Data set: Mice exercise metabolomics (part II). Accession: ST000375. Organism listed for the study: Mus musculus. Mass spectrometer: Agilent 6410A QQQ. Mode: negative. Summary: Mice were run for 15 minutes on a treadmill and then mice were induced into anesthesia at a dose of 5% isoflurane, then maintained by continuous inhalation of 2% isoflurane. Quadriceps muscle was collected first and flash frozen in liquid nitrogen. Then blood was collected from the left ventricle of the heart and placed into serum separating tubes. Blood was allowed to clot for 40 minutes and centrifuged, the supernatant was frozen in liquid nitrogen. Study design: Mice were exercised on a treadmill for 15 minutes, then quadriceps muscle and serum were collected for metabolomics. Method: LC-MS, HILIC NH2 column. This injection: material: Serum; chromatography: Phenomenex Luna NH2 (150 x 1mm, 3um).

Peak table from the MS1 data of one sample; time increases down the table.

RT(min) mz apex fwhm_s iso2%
17.35 688.714 9.2e2 10 -
17.37 548.815 3.3e3 37 -
17.37 686.717 2.1e3 33 -
17.37 724.673 1.6e3 36 -
17.37 118.952 1.0e3 25 -
17.37 546.726 8.7e2 46 -
17.37 115.076 8.5e2 17 -
17.38 372.837 3.0e3 45 -
17.38 604.743 1.5e3 39 -
17.38 722.704 1.4e3 39 -
17.40 470.811 2.1e3 40 -
17.40 836.655 1.8e3 30 -
17.40 490.769 1.2e3 38 -
17.42 305.045 1.2e3 9 -
17.42 572.762 1.1e3 39 -
17.43 230.917 1.2e3 9 -
17.43 626.701 1.1e3 21 -
17.45 566.788 2.5e3 35 -
17.45 702.719 1.6e3 33 -
17.45 820.675 8.5e2 12 -
17.47 452.806 3.9e3 37 -
17.47 588.740 3.1e3 36 30
17.47 154.935 2.0e3 10 -
17.47 172.899 1.4e3 14 -
17.47 662.761 1.4e3 34 -
17.47 822.651 1.2e3 32 -
17.47 233.039 1.0e3 36 -
17.48 436.820 1.1e3 15 -
17.48 331.040 8.5e2 24 -
17.50 156.936 2.0e3 40 -
17.50 490.774 1.0e3 9 -
17.52 296.873 3.5e3 42 19
17.52 158.926 2.4e3 11 -
17.52 412.882 2.1e3 38 -
17.52 454.814 1.4e3 25 -
17.52 512.814 1.4e3 9 -
17.52 354.842 1.0e3 10 -
17.52 434.817 9.7e2 9 -
17.53 392.855 8.8e2 7 -
17.57 394.846 2.0e3 39 -
17.57 292.919 1.1e3 10 -
17.57 177.056 1.0e3 6 -
17.57 693.996 8.0e2 20 -
17.60 143.108 9.4e2 32 -
17.62 248.974 2.7e3 78 -
17.63 747.077 2.9e3 7 28
17.63 883.008 1.1e3 6 -
17.65 252.925 3.7e3 22 -
17.65 229.012 2.9e3 45 -
17.65 633.125 2.0e3 6 -
17.65 294.881 1.5e3 8 -
17.65 785.034 1.2e3 6 -
17.65 274.871 9.8e2 12 -
17.67 460.028 2.7e3 5 -
17.67 699.303 1.5e3 4 -
17.67 685.286 1.4e3 5 -
17.67 633.918 9.7e2 6 -
17.67 687.057 9.2e2 8 -
17.68 497.984 3.8e3 6 12
17.68 440.029 1.4e3 8 -
17.68 307.080 1.2e3 10 -
17.68 133.013 1.1e3 12 -
17.68 482.011 1.1e3 7 -
17.68 358.126 8.7e2 5 -
17.68 996.400 8.6e2 7 -
17.70 573.292 4.0e3 7 -
17.70 136.895 3.4e3 9 -
17.70 435.983 2.4e3 7 -
17.70 559.276 2.0e3 8 -
17.70 384.032 1.3e3 5 -
17.70 195.908 1.3e3 6 -
17.70 545.264 1.2e3 8 -
17.70 437.980 1.0e3 7 -
17.70 116.931 9.0e2 5 -
17.72 559.282 1.6e3 8 -
17.72 135.896 1.4e3 5 -
17.73 136.931 1.7e3 8 -
17.73 248.046 9.2e2 7 -
17.75 132.870 2.0e3 11 -
17.75 629.352 1.4e3 8 -
17.75 250.985 9.2e2 11 -
17.75 433.297 8.7e2 19 -
17.77 197.810 1.8e3 14 -
17.77 268.902 1.1e3 11 -
17.77 364.891 9.7e2 10 -
17.77 209.936 8.7e2 8 -
17.78 170.836 1.5e3 8 -
17.78 172.834 1.4e3 8 -
17.78 173.961 9.6e2 15 -
17.78 503.271 9.5e2 24 -
17.78 199.808 9.4e2 13 -
17.78 292.892 9.2e2 5 -
17.78 327.020 9.0e2 14 -
17.78 489.279 8.5e2 11 -
17.80 154.945 3.8e3 19 -
17.80 249.040 3.3e3 12 -
17.80 274.056 1.6e3 9 -
17.80 195.814 1.5e3 14 -
17.80 345.091 1.3e3 12 -
17.82 210.932 3.9e3 14 -
17.82 233.925 1.3e3 13 -
17.82 160.844 1.1e3 13 -
17.82 162.840 1.1e3 13 -
17.82 258.923 9.8e2 21 -
17.83 325.021 1.9e3 14 -
17.83 132.940 1.9e3 30 -
17.83 248.044 8.8e2 5 -
17.83 156.992 8.7e2 18 -
17.83 138.942 8.7e2 20 -
17.85 136.937 1.2e3 12 -
17.85 236.864 1.0e3 5 -
17.85 339.040 9.1e2 7 -
17.85 173.959 8.5e2 10 -
17.87 288.913 2.6e3 14 -
17.87 487.285 1.3e3 17 -
17.87 141.020 8.6e2 8 -
17.87 116.964 8.5e2 28 -
17.90 775.359 1.4e3 9 -
17.90 115.077 9.3e2 32 -
17.90 1183.296 8.6e2 11 -
17.92 520.931 2.6e3 14 -
17.92 261.070 2.5e3 5 -
17.92 275.093 1.4e3 10 -
17.93 423.966 1.2e3 23 -
17.93 556.902 1.2e3 11 -
17.93 114.927 8.8e2 30 -
17.95 442.955 3.8e3 28 -
17.95 466.998 2.4e3 27 -
17.95 494.907 8.5e2 16 -
17.97 852.999 1.7e3 23 -
17.97 496.893 1.1e3 21 -
17.97 532.863 8.7e2 11 -
17.98 846.927 1.3e3 22 -
17.98 890.958 9.7e2 15 -
17.98 870.974 8.9e2 23 -
18.00 460.926 3.5e3 28 -
18.00 229.039 1.7e3 7 -
18.00 828.954 1.1e3 9 -
18.00 1142.033 9.1e2 5 -
18.00 357.089 8.1e2 25 -
18.02 541.100 1.7e3 17 -
18.02 906.927 1.4e3 18 -
18.02 388.998 9.0e2 15 -
18.02 459.934 8.9e2 30 -
18.03 806.978 3.9e3 22 88
18.03 868.974 3.1e3 23 -
18.03 580.965 2.1e3 9 27
18.03 406.002 8.6e2 28 -
18.03 520.995 8.2e2 18 -
18.05 446.967 2.5e3 13 -
18.05 559.067 1.6e3 20 -
18.05 409.006 9.2e2 16 -
18.07 844.932 1.7e3 23 -
18.07 562.963 1.3e3 15 -
18.07 828.959 1.1e3 24 -
18.07 459.928 1.1e3 20 -
18.07 739.052 9.3e2 18 -
18.07 810.977 8.2e2 13 -
18.08 387.999 1.0e3 21 -
18.10 577.059 1.8e3 16 -
18.10 157.125 1.4e3 63 -
18.10 1082.586 1.3e3 12 -
18.10 833.021 1.2e3 22 -
18.10 1093.078 1.1e3 14 -
18.10 1179.048 9.3e2 12 -
18.12 792.996 2.5e3 22 -
18.12 791.001 1.8e3 23 -
18.12 1100.067 1.7e3 13 -
18.12 1158.003 1.6e3 19 -
18.12 1142.036 1.2e3 9 -
18.12 918.056 1.2e3 16 -
18.12 564.955 1.1e3 11 -
18.12 136.034 1.1e3 18 -
18.12 927.040 8.9e2 14 -
18.13 360.105 1.8e3 8 -
18.13 192.991 1.7e3 20 -
18.13 1073.600 1.4e3 13 -
18.13 177.044 9.5e2 13 -
18.13 1130.066 9.5e2 14 -
18.13 900.074 9.0e2 14 -
18.13 709.154 8.3e2 7 -
18.15 1081.588 3.3e3 13 -
18.15 815.042 1.4e3 23 -
18.15 797.010 1.1e3 13 -
18.15 1125.056 9.9e2 18 42
18.17 907.066 3.3e3 13 -
18.17 1157.002 3.1e3 19 -
18.17 1141.031 2.5e3 19 -
18.17 150.981 2.4e3 18 -
18.17 899.077 1.9e3 11 -
18.17 1054.124 1.1e3 9 -
18.17 1092.081 1.1e3 14 -
18.17 926.545 1.1e3 15 -
18.17 143.108 8.0e2 20 -
18.18 173.016 2.2e3 17 -
18.18 1073.103 2.0e3 12 40
18.18 926.043 2.0e3 14 -
18.18 447.016 1.6e3 15 -
18.18 654.127 1.4e3 19 -
18.18 708.152 1.2e3 11 -
